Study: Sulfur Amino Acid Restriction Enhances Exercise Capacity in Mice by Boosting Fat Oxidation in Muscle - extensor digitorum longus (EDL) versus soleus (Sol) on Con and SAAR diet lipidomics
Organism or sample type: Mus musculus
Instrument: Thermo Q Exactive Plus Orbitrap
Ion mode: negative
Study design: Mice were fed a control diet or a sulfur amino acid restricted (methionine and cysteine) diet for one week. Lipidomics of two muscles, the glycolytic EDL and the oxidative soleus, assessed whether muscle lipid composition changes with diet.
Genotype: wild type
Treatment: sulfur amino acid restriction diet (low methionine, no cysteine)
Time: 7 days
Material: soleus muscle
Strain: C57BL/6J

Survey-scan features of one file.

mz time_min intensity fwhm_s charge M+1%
791.613 13.27 9.9e4 14 - -
740.502 13.27 8.3e4 8 - -
994.792 13.27 4.9e4 11 - -
801.668 13.27 3.9e4 8 - -
806.609 13.30 1.1e5 89 - -
846.549 13.30 9.3e4 8 1 56
732.622 13.30 4.7e4 10 - -
299.114 13.30 4.0e4 48 - -
692.959 13.30 3.6e4 10 - -
611.412 13.32 7.4e4 13 - -
493.264 13.32 6.1e4 10 - -
217.003 13.32 4.4e4 34 - -
201.904 13.32 3.7e4 32 - -
537.489 13.32 3.7e4 18 - -
357.155 13.32 3.5e4 10 - -
670.574 13.34 1.6e5 13 - -
812.544 13.34 8.0e4 15 - -
643.556 13.37 1.2e5 15 1 50
842.496 13.37 4.3e4 8 - -
682.563 13.37 3.8e4 13 - -
270.252 13.37 3.8e4 95 - -
619.568 13.39 1.1e5 15 1 53
547.509 13.39 4.8e4 20 - -
920.563 13.39 3.9e4 6 - -
862.445 13.39 2.9e4 24 - -
612.521 13.41 1.1e5 11 1 35
712.493 13.41 7.8e4 7 - -
802.562 13.41 6.5e4 7 - -
787.595 13.41 5.6e4 7 - -
375.181 13.41 3.2e4 23 - -
389.182 13.41 2.9e4 20 - -
383.317 13.41 2.7e4 23 - -
891.549 13.44 1.1e5 8 1 52
946.534 13.44 9.4e4 10 1 64
239.060 13.44 6.2e4 10 - -
736.496 13.44 6.0e4 8 - -
313.079 13.44 5.1e4 7 - -
481.426 13.44 3.3e4 8 - -
687.573 13.44 3.2e4 13 - -
461.239 13.44 3.1e4 13 - -
